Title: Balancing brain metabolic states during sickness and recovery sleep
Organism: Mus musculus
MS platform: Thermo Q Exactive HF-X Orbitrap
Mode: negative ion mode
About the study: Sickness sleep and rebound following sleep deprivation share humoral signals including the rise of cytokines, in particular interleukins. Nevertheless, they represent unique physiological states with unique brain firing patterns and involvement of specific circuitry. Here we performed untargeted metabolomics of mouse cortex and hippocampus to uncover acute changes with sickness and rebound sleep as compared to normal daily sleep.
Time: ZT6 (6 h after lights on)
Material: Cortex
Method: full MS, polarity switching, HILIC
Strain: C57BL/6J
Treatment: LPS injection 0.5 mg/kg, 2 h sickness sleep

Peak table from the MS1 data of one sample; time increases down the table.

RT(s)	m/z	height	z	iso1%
956	426.8485	3.2e6	1	5
956	373.8665	3.0e6	1	5
956	605.7915	1.1e6	-	-
956	744.7422	7.6e5	-	-
956	532.8129	6.5e5	-	-
956	627.7867	5.4e5	-	-
956	647.4382	5.0e5	-	-
956	468.8400	3.6e5	-	-
957	393.8627	3.2e6	1	6
957	446.8449	2.6e6	-	-
957	479.8307	2.2e6	-	-
957	585.7952	1.7e6	1	11
957	638.7775	1.3e6	-	-
957	499.8271	9.7e5	-	-
957	162.9555	3.8e5	-	-
957	643.4480	3.8e5	-	-
958	157.1230	4.2e6	-	-
958	143.1074	3.3e6	-	-
958	298.9049	1.6e6	-	-
958	579.8097	1.5e6	-	-
958	559.8133	1.2e6	-	-
958	89.0242	1.2e6	-	-
958	632.7922	1.2e6	-	-
958	685.7743	1.1e6	-	-
958	552.8092	1.0e6	-	-
958	691.7600	1.0e6	1	17
958	797.7244	5.5e5	-	-
958	314.8993	5.3e5	-	-
958	368.3829	4.7e5	2	56
958	678.7694	4.4e5	-	-
958	764.7379	4.1e5	-	-
958	736.0822	4.1e5	-	-
958	749.4125	4.1e5	-	-
958	102.9896	3.6e5	-	-
958	680.7690	3.4e5	-	-
958	612.1166	3.2e5	-	-
958	766.7334	2.9e5	-	-
958	386.8584	2.8e5	-	-
958	737.7371	2.8e5	-	-
959	80.0116	4.0e6	-	-
959	218.9201	3.9e6	-	-
959	236.9306	3.2e6	-	-
959	506.8311	2.3e6	1	7
959	272.9212	1.8e6	-	-
959	312.9136	1.4e6	-	-
959	124.0012	1.3e6	-	-
959	824.7251	1.2e6	-	-
959	658.7740	1.1e6	-	-
959	453.8492	6.9e5	-	-
959	738.7567	6.2e5	-	-
959	526.8276	6.2e5	-	-
959	202.9522	5.9e5	-	-
959	484.8493	5.4e5	-	-
959	348.3867	5.2e5	2	62
959	753.4026	5.2e5	-	-
959	665.4390	4.6e5	-	-
959	401.3687	4.6e5	-	-
959	642.7786	4.4e5	-	-
959	714.0907	4.2e5	-	-
959	791.7390	4.0e5	-	-
959	850.7063	3.9e5	-	-
959	356.9033	3.8e5	-	-
959	820.0551	3.6e5	-	-
959	246.9418	3.2e5	-	-
959	877.3675	3.0e5	-	-
959	660.7691	2.8e5	-	-
960	140.9778	4.5e6	-	-
960	440.8595	4.0e6	1	5
960	87.0449	3.4e6	-	-
960	612.7957	2.9e6	1	8
960	718.7605	1.5e6	-	-
960	145.9832	1.5e6	-	-
960	665.7779	1.3e6	-	-
960	280.9203	9.9e5	-	-
960	546.8238	9.6e5	-	-
960	711.7559	8.0e5	-	-
960	700.7601	6.4e5	-	-
960	145.9784	4.9e5	-	-
960	630.1172	4.2e5	-	-
960	654.7872	3.9e5	-	-
960	930.6895	3.6e5	-	-
960	817.7201	3.4e5	-	-
960	250.9393	3.3e5	-	-
960	404.8690	2.9e5	-	-
960	718.0810	2.9e5	-	-
960	771.4031	2.9e5	3	192
961	93.0343	3.9e6	-	-
961	206.9494	3.3e6	-	-
961	302.9023	4.0e5	-	-
961	394.3645	2.8e5	-	-
962	162.9640	3.4e5	-	-
963	160.9490	1.5e6	-	-
963	487.8177	7.5e5	-	-
963	593.7823	5.2e5	-	-
963	620.7827	4.7e5	-	-
963	699.7469	4.4e5	-	-
963	567.8004	4.1e5	-	-
963	646.7646	4.0e5	-	-
963	587.7968	4.0e5	-	-
963	640.7792	3.8e5	-	-
963	673.7650	3.6e5	-	-
963	693.7608	3.4e5	-	-
963	507.8138	3.1e5	-	-
963	726.7474	3.0e5	-	-
963	719.7429	3.0e5	-	-
963	670.7628	2.9e5	-	-
965	116.9592	2.8e6	-	-
965	178.9335	2.5e6	-	-
965	408.8540	1.6e6	-	-
965	355.8720	1.2e6	-	-
965	454.8319	1.0e6	-	-
965	401.8497	1.0e6	-	-
965	375.8681	9.4e5	-	-
965	434.8355	8.6e5	-	-
965	628.7695	5.6e5	-	-
965	560.7962	4.1e5	-	-
965	613.7783	4.0e5	-	-
965	562.7977	3.4e5	-	-
965	529.8089	3.2e5	-	-
966	416.8410	3.3e6	-	-
966	350.8693	2.7e6	-	-
966	456.8335	1.1e6	-	-
966	381.8534	7.2e5	-	-
966	522.8051	6.4e5	-	-
966	442.8224	6.0e5	-	-
966	363.8590	5.1e5	-	-
966	462.8189	4.9e5	-	-
966	409.8366	4.6e5	-	-
966	156.9514	4.6e5	-	-
966	601.7690	4.2e5	-	-
966	495.8047	4.2e5	-	-
966	552.7865	3.7e5	-	-
966	383.8551	3.7e5	-	-
966	460.8173	3.3e5	-	-
966	407.8350	3.2e5	-	-
966	574.7685	3.0e5	-	-
967	310.8769	3.7e6	1	5
967	139.9751	2.0e6	-	-
967	472.8073	5.9e5	-	-
967	446.8221	5.8e5	-	-
967	424.8280	5.8e5	-	-
967	380.8505	5.6e5	-	-
967	486.8146	4.8e5	-	-
967	340.8579	4.8e5	-	-
967	246.9036	4.5e5	-	-
967	538.7789	4.4e5	-	-
967	288.8950	3.7e5	-	-
967	371.8457	3.5e5	-	-
967	284.8975	3.3e5	-	-
968	178.9335	3.2e6	-	-
968	73.0293	2.3e6	-	-
968	366.8430	1.7e6	-	-
968	432.8148	1.7e6	-	-
968	274.8864	1.4e6	-	-
968	462.7962	4.4e5	-	-
968	488.7813	4.3e5	-	-
968	554.7529	3.6e5	-	-
968	328.8488	3.5e5	-	-
968	502.7884	2.9e5	-	-
969	93.0343	4.2e6	-	-
969	260.8791	4.0e6	-	-
969	326.8507	2.6e6	-	-
969	129.0917	2.5e6	-	-
969	382.8170	1.4e6	-	-
969	200.9414	1.3e6	-	-
969	448.7888	1.3e6	-	-
969	262.8772	5.8e5	-	-
969	396.8242	5.4e5	-	-
969	304.8688	4.9e5	-	-
969	161.9570	4.8e5	-	-
969	296.8940	4.6e5	-	-
969	252.9045	4.0e5	-	-
969	478.7700	3.7e5	-	-
969	180.9317	2.8e5	-	-
970	342.8246	2.6e6	-	-
970	234.8939	1.7e6	-	-
970	398.7908	1.3e6	-	-
970	464.7625	1.2e6	-	-
970	140.9392	5.5e5	-	-
970	356.8319	5.4e5	-	-
970	412.7984	5.0e5	-	-
970	344.8227	4.8e5	-	-
970	504.7556	4.3e5	-	-
970	244.9311	4.0e5	-	-
970	184.9289	4.0e5	-	-
970	494.7440	3.7e5	-	-
970	520.7293	3.6e5	-	-
970	602.6751	3.5e5	-	-
970	384.8151	3.0e5	-	-
970	466.7605	2.9e5	-	-
971	138.0193	3.5e6	-	-
971	94.9901	2.2e6	-	-
971	290.8603	1.0e6	-	-
971	278.8511	8.4e5	-	-
971	480.7366	8.0e5	-	-
971	194.9075	7.8e5	-	-
971	372.8058	5.3e5	-	-
971	334.8500	3.8e5	-	-
971	282.8870	3.7e5	-	-
971	400.7888	3.1e5	-	-
971	482.7344	2.9e5	-	-
972	276.8530	4.3e6	-	-
972	101.0605	4.1e6	-	-
972	358.7986	3.0e6	1	4
972	96.9693	1.9e6	-	-
972	320.8427	1.1e6	-	-
972	416.7630	5.8e5	-	-
972	420.7988	3.7e5	-	-
972	428.7721	3.6e5	-	-
972	116.9691	3.1e5	-	-
972	510.7177	2.9e5	-	-
974	78.9589	2.8e6	-	-
974	414.7650	1.5e6	-	-
974	496.7107	1.2e6	-	-
974	498.7086	4.9e5	-	-
974	458.7549	3.1e5	-	-
974	552.6772	3.1e5	-	-
974	596.6673	3.0e5	-	-
975	216.9153	1.7e6	-	-
975	109.0404	3.5e5	-	-
975	634.6233	3.3e5	-	-
975	160.9654	3.3e5	-	-
976	96.9694	1.8e6	-	-
976	134.0469	1.5e6	-	-
976	210.8815	5.1e5	-	-
976	240.8569	4.7e5	-	-
976	360.8613	3.5e5	-	-
977	260.9051	4.4e6	-	-
977	250.8679	3.5e6	-	-
977	430.7388	2.7e6	1	4
977	129.0918	2.3e6	-	-
977	298.8609	1.8e6	-	-
977	177.9310	1.6e6	-	-
977	166.9933	1.0e6	-	-
977	398.8169	8.4e5	-	-
977	254.8712	7.8e5	-	-
977	74.9676	6.7e5	-	-
977	262.9032	6.2e5	-	-
977	568.6516	5.0e5	-	-
977	242.8945	4.1e5	-	-
977	614.6391	3.0e5	-	-
978	200.9030	2.1e6	-	-
978	436.7728	1.6e6	-	-
978	312.8683	1.6e6	-	-
978	141.9733	1.3e6	-	-
978	119.0013	8.6e5	-	-
978	183.9649	5.2e5	-	-
978	252.8661	4.6e5	-	-
978	300.8591	4.1e5	-	-
978	218.9135	3.1e5	-	-
979	94.9901	2.5e6	-	-
979	474.7287	7.1e5	-	-
979	650.5974	5.6e5	-	-
979	172.9256	5.2e5	-	-
979	438.7708	5.1e5	-	-
979	652.5952	3.8e5	-	-
979	160.9529	3.2e5	-	-
979	378.7688	3.2e5	-	-
980	121.0292	4.2e6	-	-
980	512.6845	2.0e6	1	7
980	350.8240	1.1e6	-	-
980	612.6412	5.1e5	-	-
980	536.7291	4.6e5	-	-
980	476.7268	4.1e5	-	-
980	574.6852	3.5e5	1	36
980	390.7780	3.4e5	-	-
980	570.6492	3.0e5	-	-
980	160.9521	2.8e5	-	-
981	128.0350	4.7e6	-	-
981	143.1074	3.3e6	-	-
981	306.8343	1.7e6	-	-
981	564.6479	5.1e5	-	-
981	626.6481	3.2e5	-	-
983	93.0343	4.3e6	-	-
983	129.0918	2.5e6	-	-
984	157.1230	4.2e6	-	-
984	174.9519	4.5e5	-	-
984	528.6898	2.9e5	-	-
985	388.7799	1.2e6	-	-
985	526.6919	6.7e5	-	-
985	444.7462	6.1e5	-	-
985	450.7802	4.6e5	-	-
986	488.7361	4.4e5	-	-
987	143.1074	3.0e6	-	-
987	96.9693	1.9e6	-	-
987	308.8324	3.4e5	-	-
987	640.6561	3.0e5	-	-
988	502.7435	8.9e5	1	9
988	540.6993	5.0e5	1	24
988	95.9799	4.4e5	-	-
989	134.0469	1.5e6	-	-
989	176.9604	9.3e5	-	-
989	102.0558	7.4e5	-	-
989	372.8058	3.5e5	-	-
990	78.9589	2.9e6	-	-
990	464.7873	1.7e6	1	7
990	290.8604	6.8e5	-	-
990	486.7695	4.4e5	-	-
990	678.7077	4.1e5	-	-
990	475.7784	2.9e5	-	-
992	128.0350	4.8e6	-	-
992	138.0193	3.7e6	-	-
992	234.8940	7.3e5	-	-
992	640.7518	5.0e5	-	-
992	662.7342	3.1e5	-	-
992	700.6899	3.0e5	-	-
993	121.0292	3.9e6	-	-
993	196.9382	2.7e6	-	-
993	426.8314	1.7e6	-	-
993	448.8136	9.8e5	-	-
993	602.7958	7.7e5	-	-
994	219.1749	3.3e6	-	-
994	388.8758	1.8e6	-	-
994	624.7778	4.6e5	-	-
995	410.8576	1.2e6	-	-
995	608.8039	2.8e5	-	-
996	94.9901	2.4e6	-	-
996	174.9369	7.8e5	-	-
996	432.8397	3.1e5	-	-
997	115.0761	4.8e6	-	-
997	87.0449	3.4e6	-	-
998	196.9382	3.7e6	1	1
998	143.1073	3.3e6	-	-
998	112.0513	2.1e6	-	-
998	84.0089	1.7e6	-	-
998	564.8396	1.4e6	-	-
998	174.9517	1.0e6	-	-
998	586.8216	8.9e5	-	-
999	78.9589	3.1e6	-	-
999	174.9633	2.9e5	-	-
1001	157.1229	4.0e6	-	-
1001	129.0917	2.6e6	-	-
1002	93.0343	4.6e6	-	-
1002	121.0292	4.1e6	-	-
1002	138.0193	3.9e6	-	-
1002	73.0293	2.3e6	-	-
1002	171.1387	1.5e6	-	-
1002	93.0011	8.9e5	-	-
1003	112.0514	2.2e6	-	-
1003	166.9933	1.1e6	-	-
1003	570.8475	4.2e5	-	-
1004	129.0918	2.4e6	-	-
1004	176.9604	1.5e6	-	-
1005	116.9592	8.4e5	-	-
1006	157.1230	4.0e6	-	-
1006	196.9382	3.9e6	-	-
1007	94.9804	4.7e6	-	-
1007	143.1074	3.2e6	-	-
1007	96.9694	2.2e6	-	-
1007	112.0513	2.2e6	-	-
1007	174.9518	9.3e5	-	-
1007	394.8836	5.4e5	-	-
1007	176.9355	4.2e5	-	-
1007	157.9490	3.8e5	-	-
1009	219.1749	3.5e6	-	-
1009	176.9603	1.6e6	-	-
1010	212.9121	2.9e6	-	-
1011	134.0469	1.4e6	-	-
1012	84.0089	1.7e6	-	-
1012	272.8870	2.9e5	-	-
1013	93.0343	4.4e6	-	-
1013	121.0292	4.0e6	-	-
1013	73.0293	2.3e6	-	-
1014	129.0918	2.5e6	-	-
1014	94.9905	2.0e6	-	-
1014	281.2479	4.6e5	-	-
1015	166.9933	1.1e6	-	-
1018	174.9366	7.3e5	-	-
1019	212.9121	2.3e6	-	-
1019	89.0242	1.3e6	-	-
1019	174.9629	4.3e5	-	-
1020	101.0605	4.2e6	-	-
1020	121.0292	4.1e6	-	-
1020	138.0193	3.8e6	-	-
1020	372.9017	2.6e6	-	-
1021	548.8656	1.9e6	1	5
1021	176.9603	1.6e6	-	-
1022	78.9589	3.3e6	-	-
1022	96.9694	2.3e6	-	-
1022	171.1387	1.5e6	-	-
1022	275.8813	6.3e5	-	-
1023	87.0449	3.2e6	-	-
1024	174.9376	8.5e5	-	-
1025	121.0292	4.1e6	-	-
1025	129.0918	2.5e6	-	-
1025	174.9518	9.7e5	-	-
1025	156.9426	2.8e5	-	-
1027	112.0513	2.7e6	-	-
1029	152.0349	5.1e5	-	-
1030	174.9585	2.5e6	-	-
1030	212.9121	1.8e6	-	-
1030	93.0011	8.0e5	-	-
1032	138.0193	3.9e6	-	-
1032	78.9589	3.1e6	-	-
1033	101.0605	4.2e6	-	-
1033	121.0291	4.0e6	-	-
1033	143.1074	3.2e6	-	-
1033	73.0293	2.1e6	-	-
1033	214.9362	1.1e6	-	-
1033	724.8317	4.3e5	-	-
